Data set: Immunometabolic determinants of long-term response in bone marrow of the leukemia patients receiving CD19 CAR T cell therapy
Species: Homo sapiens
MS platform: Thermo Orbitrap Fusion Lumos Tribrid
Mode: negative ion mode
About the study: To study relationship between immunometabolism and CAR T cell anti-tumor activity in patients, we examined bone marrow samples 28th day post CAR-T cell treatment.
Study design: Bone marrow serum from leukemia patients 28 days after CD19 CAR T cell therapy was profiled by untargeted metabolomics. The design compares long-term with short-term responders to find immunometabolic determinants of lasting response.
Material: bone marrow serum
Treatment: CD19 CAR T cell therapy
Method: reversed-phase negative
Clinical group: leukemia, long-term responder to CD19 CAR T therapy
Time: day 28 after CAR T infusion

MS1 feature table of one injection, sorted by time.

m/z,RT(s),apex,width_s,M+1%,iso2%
402.9842,632,2.2e5,5,-,-
525.0371,633,2.8e5,8,-,-
441.0366,633,2.4e5,9,-,-
579.0082,633,2.3e5,5,-,-
353.2699,633,5.6e5,5,-,-
521.0436,633,2.0e5,4,-,-
388.9860,634,2.4e5,8,-,-
173.0030,634,2.8e5,8,-,-
599.0352,635,2.9e5,17,-,-
583.0017,635,2.3e5,8,-,-
524.9993,635,2.2e5,9,-,-
300.9389,636,2.8e5,12,-,-
317.0232,636,2.0e5,4,-,-
537.4163,636,1.0e6,3,36,-
483.3694,636,1.0e6,10,26,-
462.2995,636,8.9e5,4,-,-
449.3278,637,3.6e5,5,-,-
345.8343,637,2.3e5,4,-,-
617.0254,637,3.4e5,8,-,-
675.0470,637,2.9e5,4,-,-
548.9991,637,2.6e5,6,-,-
874.4909,637,2.6e5,3,-,-
435.3122,637,2.5e5,5,-,-
526.9962,637,1.9e5,3,-,-
517.3901,638,1.1e6,3,-,-
816.5317,638,2.7e5,3,-,-
573.0374,638,2.4e5,8,-,-
424.9870,638,2.4e5,10,-,-
341.0226,638,2.4e5,5,-,-
448.9866,638,2.3e5,10,-,-
457.3539,638,7.2e5,2,-,-
375.0259,638,2.8e5,41,-,-
103.9314,638,2.7e5,43,-,-
651.0276,638,2.1e5,4,-,-
253.0102,638,2.1e5,5,-,-
364.9856,639,3.1e5,14,-,-
383.3167,639,2.8e5,2,-,-
627.0292,639,2.7e5,4,-,-
609.0182,639,2.4e5,4,-,-
607.0224,640,2.7e5,2,-,-
621.0385,641,2.0e5,4,-,-
355.2854,641,3.9e5,3,-,-
441.0367,641,2.9e5,8,-,-
129.0557,641,2.3e5,4,-,-
395.0327,642,2.4e5,4,-,-
157.0506,642,2.2e5,3,-,-
437.3278,642,7.4e5,12,-,-
469.3537,642,6.0e5,3,-,-
470.9894,642,2.2e5,8,-,-
451.3434,643,6.5e5,9,-,-
194.9882,643,3.3e5,29,-,-
297.2437,644,7.7e5,2,-,-
388.9861,644,2.3e5,5,-,-
509.3848,645,9.6e5,7,37,-
306.9823,645,2.5e5,7,-,-
159.0074,645,2.4e5,9,-,-
431.3170,646,5.0e5,5,-,-
651.0269,646,2.7e5,5,-,-
514.9960,646,2.7e5,10,-,-
327.2543,646,7.9e5,2,-,-
393.3010,646,5.3e5,4,-,-
530.3256,646,3.7e5,10,-,-
533.3851,647,3.2e5,20,-,-
489.3587,648,1.0e6,12,36,-
607.0222,648,3.2e5,4,-,-
412.9869,648,2.5e5,23,-,-
515.3743,648,5.0e5,9,-,-
573.0373,648,2.5e5,7,-,-
495.0461,649,3.6e5,10,-,-
171.0073,649,2.6e5,7,-,-
391.2855,649,1.1e6,3,-,-
507.3691,651,3.9e5,4,-,-
617.0253,651,3.8e5,10,-,-
285.0164,651,3.4e5,22,-,-
609.4743,651,3.1e5,5,-,-
134.8652,651,2.8e5,8,-,-
407.0334,651,2.8e5,9,-,-
581.0445,651,2.7e5,5,-,-
535.4007,651,1.1e6,17,32,-
443.3171,651,7.6e5,4,-,-
693.0369,651,2.5e5,7,-,-
531.0469,652,3.2e5,6,-,-
503.0343,652,3.0e5,9,-,-
294.9824,652,2.9e5,7,-,-
526.9963,652,2.6e5,4,-,-
485.3848,653,6.9e5,3,-,-
341.0226,653,2.9e5,6,-,-
575.0348,653,3.6e5,12,-,-
571.0218,654,3.0e5,4,-,-
200.9979,654,3.3e5,12,-,-
370.1774,655,5.3e5,18,-,-
475.0402,655,3.1e5,6,-,-
178.2968,655,6.2e5,14,-,-
461.0435,655,6.2e5,50,-,-
369.3009,655,4.1e5,2,-,-
317.0231,655,3.9e5,4,-,-
525.0559,655,3.8e5,34,-,-
421.0298,655,3.7e5,37,-,-
369.1934,655,3.7e5,23,-,-
159.0073,655,3.6e5,11,-,-
507.3692,655,3.6e5,3,-,-
224.9980,655,3.3e5,14,-,-
559.0026,655,2.9e5,3,-,-
221.0040,656,3.4e5,11,-,-
511.2564,657,5.1e5,24,-,-
205.0092,657,4.1e5,47,-,-
191.0135,657,3.9e5,10,-,-
437.3277,657,4.2e5,2,-,-
204.9894,657,3.8e5,32,-,-
128.9968,657,3.8e5,24,-,-
328.9857,657,3.5e5,21,-,-
342.8552,657,3.4e5,3,-,-
615.0461,658,6.3e5,65,-,-
480.3099,658,6.1e5,15,-,-
206.9883,658,4.3e5,48,-,-
192.9894,658,4.0e5,8,-,-
173.0030,658,3.9e5,24,-,-
253.0103,658,3.6e5,7,-,-
190.9936,658,3.6e5,65,-,-
473.0433,658,2.8e5,6,-,-
471.2425,659,5.2e5,17,-,-
285.0163,659,4.0e5,4,-,-
548.9995,659,3.3e5,20,-,-
470.9895,660,4.0e5,15,-,-
573.0377,660,3.7e5,9,-,-
603.0097,660,3.3e5,5,-,-
521.0438,660,4.7e5,30,-,-
433.0300,660,3.9e5,52,-,-
597.0557,661,4.3e5,18,-,-
128.9285,661,3.7e5,21,-,-
533.3845,661,3.7e5,4,-,-
581.0061,661,3.4e5,6,-,-
118.9267,661,7.7e5,5,-,-
419.3172,661,7.4e5,15,-,-
259.0822,661,6.0e5,12,-,-
493.0496,661,5.7e5,58,132,-
617.0258,661,5.5e5,10,-,-
639.0290,661,4.1e5,16,-,-
142.9290,661,4.1e5,17,-,-
559.0029,661,4.0e5,11,-,-
641.0457,661,3.7e5,4,-,-
287.1136,662,6.6e5,9,-,-
339.2000,662,6.4e5,27,-,-
427.1638,662,6.3e5,3,-,-
273.0979,662,5.3e5,9,-,-
395.3168,662,5.3e5,2,-,-
136.8917,662,5.2e5,5,-,-
607.4590,662,4.3e5,7,-,-
537.0383,662,4.2e5,11,-,-
455.0344,662,4.1e5,12,-,-
591.0483,662,3.9e5,18,-,-
541.0508,662,3.8e5,12,-,-
448.9867,662,3.5e5,20,-,-
453.3590,663,9.2e5,7,-,-
581.0446,663,3.9e5,6,-,-
525.0373,663,3.9e5,11,-,-
503.0342,663,3.9e5,8,-,-
270.9813,663,3.8e5,54,-,-
560.9991,663,3.4e5,10,-,-
344.9793,663,3.4e5,14,-,-
427.2164,663,1.2e6,13,-,-
627.0291,663,5.7e5,9,-,-
495.0461,663,4.0e5,6,-,-
164.9968,663,4.0e5,28,-,-
132.8678,664,8.1e5,19,-,-
661.0313,664,4.7e5,39,-,-
421.3329,664,1.1e6,7,-,-
134.8652,664,5.5e5,38,-,-
592.4672,664,4.6e5,9,-,-
257.1030,665,6.3e5,7,-,-
229.1081,665,5.4e5,10,-,-
231.0874,665,6.4e5,17,-,-
257.1394,665,3.8e5,5,-,-
215.0924,666,1.0e6,10,-,-
157.0506,666,9.8e5,5,-,-
273.1343,666,7.0e5,13,-,-
491.3744,667,1.2e6,11,-,-
385.3323,667,5.8e5,2,-,-
243.0874,667,5.7e5,7,-,-
523.0404,667,5.7e5,57,-,-
439.3798,667,5.3e5,3,-,-
187.0612,667,5.2e5,9,-,-
159.0663,667,5.2e5,38,-,-
675.0465,667,4.6e5,7,-,-
533.3843,667,4.5e5,2,-,-
409.3326,667,4.4e5,4,-,-
467.3146,668,5.9e5,4,-,-
518.3934,668,5.2e5,8,-,-
206.9884,668,5.1e5,18,-,-
605.0264,668,4.8e5,10,-,-
449.0434,668,4.1e5,14,-,-
550.9959,668,3.7e5,9,-,-
599.0151,668,3.4e5,15,-,-
615.0088,668,4.2e5,31,-,-
270.9814,668,4.0e5,17,-,-
448.3518,668,3.7e5,6,-,-
412.2863,669,6.9e5,3,-,-
547.0586,670,5.3e5,43,-,-
621.0382,670,4.4e5,10,-,-
482.9899,670,3.7e5,5,-,-
